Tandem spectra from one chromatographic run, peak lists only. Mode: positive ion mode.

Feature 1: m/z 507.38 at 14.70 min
490.320:60 489.279:508 479.389:33 477.429:61 476.337:64 475.260:999 471.312:63 463.354:276 461.426:50 457.290:50 449.435:41 448.451:27 447.376:264 445.211:213 443.325:44 433.290:137 431.283:82 421.290:24 419.336:95 417.122:24 405.275:43 403.270:60 401.302:23 391.372:23 389.107:30 387.233:26 379.311:48 333.350:26

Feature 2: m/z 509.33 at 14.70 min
492.395:31 491.303:556 490.576:56 481.329:50 479.365:41 478.307:52 477.291:999 473.282:112 465.309:309 458.866:33 451.392:59 449.331:443 447.321:129 435.305:203 434.311:30 433.331:76 421.281:112 419.389:40 407.382:47 405.367:42 395.249:31 381.352:36 379.342:49 377.256:76 363.240:32 361.309:35 349.145:30 333.249:44

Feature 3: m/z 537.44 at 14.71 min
520.286:54 519.287:593 507.365:45 506.355:60 505.248:999 501.437:95 493.294:312 491.264:53 487.328:42 478.274:39 477.284:333 475.343:122 473.264:52 463.277:198 461.361:94 449.414:91 447.370:42 445.282:43 435.363:37 433.357:74 421.386:36 419.172:41 409.347:67 405.266:58 391.415:41 377.375:55 363.170:46 333.307:39

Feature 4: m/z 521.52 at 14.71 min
504.331:87 503.313:632 493.404:51 491.446:47 490.232:105 489.277:999 485.282:74 478.367:60 477.293:348 475.358:44 471.237:53 462.361:65 461.200:314 459.309:178 457.382:42 449.347:39 447.286:136 445.290:123 435.221:38 433.283:90 431.345:38 419.323:62 417.398:64 393.261:83 389.334:38 377.235:41 363.307:42 361.320:42

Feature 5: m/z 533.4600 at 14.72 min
516.332:111 515.292:725 505.286:65 503.465:55 502.362:166 501.292:999 497.317:109 490.436:54 489.305:441 487.200:59 483.414:46 475.335:52 474.335:70 473.303:275 471.378:131 470.709:44 461.297:39 459.368:121 457.300:113 453.401:52 447.341:48 445.387:107 442.986:41 431.434:50 429.137:58 405.316:95 401.267:39 387.171:48

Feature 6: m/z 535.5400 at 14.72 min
518.331:95 517.326:616 507.311:46 505.323:45 504.383:112 503.280:999 499.290:77 492.377:30 491.351:377 489.338:62 485.282:49 477.427:37 476.380:42 475.272:251 474.554:31 473.327:124 471.238:38 462.399:31 461.312:183 459.394:106 447.308:102 445.358:41 431.283:54 429.336:34 407.304:91 391.394:29 389.222:37 375.368:27

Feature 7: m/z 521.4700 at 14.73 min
504.407:80 503.347:640 493.354:56 491.421:74 490.325:103 489.260:999 485.235:87 478.434:64 477.369:328 475.292:43 471.365:41 463.388:41 462.220:96 461.299:224 459.278:162 457.416:48 447.387:129 445.334:119 433.349:81 431.326:37 419.437:45 417.313:50 407.471:37 393.406:62 391.353:51 375.298:48 361.209:42 349.231:36

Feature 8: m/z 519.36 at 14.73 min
502.444:48 501.362:547 491.391:57 489.438:62 488.589:33 487.244:999 483.428:58 475.424:305 473.343:40 469.302:44 461.395:31 459.259:223 457.382:111 447.376:34 445.397:127 444.728:34 443.334:111 431.322:99 429.311:33 417.291:41 415.352:41 403.320:60 391.343:62 389.239:31 387.088:37 347.300:33 333.339:33 329.353:31

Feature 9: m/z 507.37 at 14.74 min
490.429:84 489.312:578 479.252:43 477.521:58 476.302:78 475.245:999 474.572:46 471.311:91 463.374:374 461.328:37 457.413:61 449.325:39 448.321:42 447.272:222 445.323:118 443.244:45 433.337:144 431.219:89 419.354:81 407.237:30 405.224:56 403.198:77 401.168:34 379.136:69 375.319:30 363.348:36 359.262:33 347.390:34

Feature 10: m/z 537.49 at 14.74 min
520.293:46 519.335:507 509.326:39 507.323:61 506.392:84 505.304:999 501.434:70 493.456:325 491.417:61 487.333:61 478.394:41 477.225:301 475.311:140 473.193:35 463.387:186 461.398:92 449.427:80 447.370:46 435.285:60 433.275:66 431.262:34 421.367:45 419.339:34 409.350:51 407.378:39 405.140:31 391.358:38 379.338:31

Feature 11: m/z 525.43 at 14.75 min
515.958:33 508.478:92 507.243:657 497.184:45 495.483:52 494.296:63 493.257:999 489.311:139 482.452:37 481.413:274 479.282:47 475.294:43 466.403:37 465.317:357 463.430:131 461.355:48 452.307:31 451.264:167 449.298:82 437.280:101 435.377:46 433.316:48 423.335:47 421.318:74 407.283:56 397.302:88 393.253:66 365.336:37

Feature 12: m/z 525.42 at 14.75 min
508.491:75 507.333:580 506.380:59 495.344:35 494.489:90 493.273:999 489.328:97 487.326:37 481.329:245 475.323:39 466.315:37 465.304:321 464.350:36 463.304:127 461.397:39 451.298:185 449.370:72 437.391:87 435.387:41 423.471:48 421.205:43 409.138:45 407.327:41 397.328:63 393.316:39 381.333:35 325.263:35 323.277:40

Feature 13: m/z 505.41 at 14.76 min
488.319:45 487.270:547 477.355:82 475.316:67 474.300:72 473.278:999 469.242:91 462.409:31 461.372:377 459.349:31 455.233:46 447.413:64 446.235:33 445.168:247 443.285:164 441.240:48 431.314:132 429.320:90 417.377:85 403.249:32 401.219:58 391.287:40 389.384:41 387.381:31 377.337:59 375.273:33 373.333:33 359.214:44

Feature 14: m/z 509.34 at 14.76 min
492.321:47 491.285:618 481.289:46 479.452:72 478.339:46 477.271:999 473.202:98 465.255:342 463.336:68 459.307:33 451.445:41 449.281:307 447.375:131 435.181:229 433.274:90 429.449:32 421.229:112 419.219:42 407.135:64 405.344:78 395.319:32 393.242:42 381.307:54 379.318:44 377.291:44 365.269:37 363.233:62 335.380:39

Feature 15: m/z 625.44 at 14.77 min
608.299:111 607.343:687 597.448:63 595.516:67 594.438:106 593.364:999 589.479:113 581.321:326 575.322:67 567.258:50 566.393:97 565.312:308 563.466:116 561.467:53 551.403:174 549.332:52 537.418:86 535.366:42 523.430:69 521.439:83 507.386:46 497.295:76 493.452:39 477.305:47 437.295:48 435.356:39 407.342:38 351.336:50

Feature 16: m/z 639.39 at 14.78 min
622.443:64 621.399:523 620.631:274 611.431:42 609.441:50 608.417:56 607.416:999 606.578:405 603.366:145 595.444:290 594.659:75 593.458:44 589.391:71 581.362:43 580.413:40 579.369:256 578.537:60 577.405:126 575.406:42 565.382:157 564.660:70 563.383:88 551.382:72 537.398:42 535.365:59 523.327:40 521.302:47 511.403:105

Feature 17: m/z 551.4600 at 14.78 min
534.355:71 533.324:651 523.266:41 521.402:90 520.391:139 519.297:999 515.223:130 508.400:56 507.367:299 505.162:88 501.394:73 492.207:48 491.253:372 489.435:163 478.237:50 477.335:228 475.216:88 463.247:103 461.192:59 451.341:41 449.370:71 447.229:62 445.340:40 433.166:69 423.420:60 419.326:56 405.238:42 391.236:40

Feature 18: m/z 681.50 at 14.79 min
664.426:107 663.475:524 662.812:223 653.414:36 651.493:48 650.383:141 649.317:999 645.340:182 638.419:38 637.393:252 631.498:67 622.448:35 621.382:192 619.423:83 617.333:58 608.442:34 607.311:156 605.364:56 595.409:29 593.473:52 579.510:39 577.434:29 563.406:37 553.458:120 549.279:56 547.424:28 535.250:46 521.400:30

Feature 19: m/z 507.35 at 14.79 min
490.254:29 489.309:585 479.409:67 477.455:48 475.234:999 471.394:82 463.339:308 461.165:46 457.356:35 449.270:42 447.284:273 445.330:134 433.417:152 431.299:82 421.373:40 419.285:87 417.290:43 405.319:56 403.313:57 401.227:32 391.369:37 389.346:35 379.319:74 375.321:47 361.253:40 349.224:29 347.270:31 293.193:29

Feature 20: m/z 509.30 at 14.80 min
491.326:503 481.335:40 479.303:66 477.319:999 473.262:79 465.306:286 463.245:84 459.255:57 451.340:37 450.421:36 449.288:337 447.343:165 445.361:43 435.189:279 433.454:65 423.280:34 420.841:36 419.448:49 407.363:37 405.307:60 393.154:36 391.211:35 389.343:29 381.275:29 379.353:38 377.271:47 363.311:32 349.270:33

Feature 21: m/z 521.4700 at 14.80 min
504.449:71 503.300:664 491.434:60 490.368:96 489.233:999 485.317:68 477.291:355 475.402:43 471.335:46 463.432:44 462.360:42 461.331:275 460.697:40 459.397:140 457.218:35 447.298:161 445.273:111 433.360:95 419.288:62 417.295:77 405.296:44 393.237:62 391.259:45 389.367:49 375.333:37 361.264:38 349.283:34 347.021:34

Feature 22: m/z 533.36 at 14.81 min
516.289:57 515.329:616 514.619:121 505.379:64 503.281:52 501.357:999 500.660:148 497.439:115 495.420:39 489.260:420 487.346:44 483.397:47 475.358:37 474.447:39 473.320:209 471.213:162 459.297:202 457.401:126 453.381:44 445.358:102 443.301:49 429.295:73 427.217:35 413.276:36 405.401:119 401.273:40 389.244:35 387.253:35

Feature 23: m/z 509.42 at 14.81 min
492.426:43 491.237:598 481.371:35 479.360:48 478.232:39 477.263:999 473.265:102 466.377:29 465.279:234 463.318:46 459.237:45 449.405:300 447.336:146 445.334:31 435.284:196 433.241:95 421.291:99 419.360:36 407.328:61 405.281:69 393.257:47 391.253:31 381.326:59 377.232:46 365.199:31 363.161:40 347.260:30 323.237:35

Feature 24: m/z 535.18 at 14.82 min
518.306:51 517.426:448 516.415:487 507.305:64 506.407:64 504.416:55 503.328:999 502.316:515 499.314:57 491.337:317 490.397:229 489.342:102 485.393:90 484.336:57 475.259:346 474.441:93 473.510:202 472.364:51 461.298:146 460.561:78 459.331:100 458.373:58 447.310:111 446.378:67 431.333:81 415.162:52 407.260:65 391.342:55

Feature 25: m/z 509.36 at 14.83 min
491.301:573 481.376:35 479.370:56 478.196:56 477.290:999 473.318:80 465.277:248 463.253:52 459.361:64 451.311:43 450.271:30 449.378:280 447.370:105 445.297:47 435.279:139 433.375:62 421.234:87 419.266:38 407.253:52 405.295:76 403.297:32 393.266:30 391.421:31 381.324:80 379.300:28 377.328:31 363.308:29 347.286:29

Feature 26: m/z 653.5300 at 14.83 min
653.535:32 636.451:129 635.281:600 625.396:37 623.405:43 622.390:165 621.300:999 617.426:111 615.436:33 610.441:46 609.452:265 603.407:65 595.331:35 594.388:62 593.302:194 591.477:96 589.456:54 580.458:32 579.421:103 577.440:71 565.340:66 551.438:46 549.384:48 533.362:37 525.339:102 523.415:33 521.414:31 507.331:37

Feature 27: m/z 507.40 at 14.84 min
490.332:43 489.311:547 479.296:58 477.388:55 476.325:59 475.256:999 471.380:56 463.330:320 461.397:41 457.295:66 449.358:41 448.685:32 447.315:313 445.361:126 443.143:34 433.280:227 431.359:62 419.293:76 407.336:30 405.416:43 403.408:59 391.280:36 379.330:57 375.342:44 363.402:32 361.375:46 349.380:33 347.397:31

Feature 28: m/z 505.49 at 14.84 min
488.318:70 487.264:637 477.269:84 475.257:50 474.253:111 473.254:999 469.305:90 462.445:59 461.313:426 460.486:38 459.402:29 455.302:42 447.429:52 445.383:242 443.344:130 441.287:45 431.307:133 429.255:103 419.370:35 417.305:93 403.284:56 401.322:72 385.188:32 377.253:58 373.229:34 361.241:31 344.939:40 331.267:37

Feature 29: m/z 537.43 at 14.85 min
520.363:90 519.222:682 509.392:33 507.362:56 506.267:100 505.256:999 501.339:67 493.290:311 491.335:37 487.361:46 479.313:36 478.385:57 477.414:241 475.249:141 473.156:54 463.278:157 461.272:51 449.391:53 447.315:32 435.301:37 433.260:72 431.307:35 421.379:35 409.370:65 407.321:40 405.339:37 391.186:51 375.357:32

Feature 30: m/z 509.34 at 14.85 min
492.317:60 491.273:516 481.344:40 479.449:37 477.997:35 477.218:999 473.402:94 465.273:282 463.263:44 459.307:61 451.445:28 449.285:320 447.256:131 437.333:32 435.331:236 433.252:74 421.248:66 419.417:33 407.196:72 405.301:72 393.408:38 391.309:45 377.301:52 365.240:39 363.109:40 351.331:28 335.320:31 307.211:28

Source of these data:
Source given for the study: uncultured eukaryote
Mass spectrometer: LTQ XL
Preparation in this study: Seawater dissolved organic matter extracted on PPL resin, eluted with methanol; LTQ XL mass spectrometry.
Material: marine dissolved organic matter from seawater
Extract: PPL resin solid-phase extraction, methanol eluate
Method: LTQ XL
Setting: pier seawater
Study: SIO Pierwater Marine DOM extract by PPL Resin
Keywords: Marine DOM
Repository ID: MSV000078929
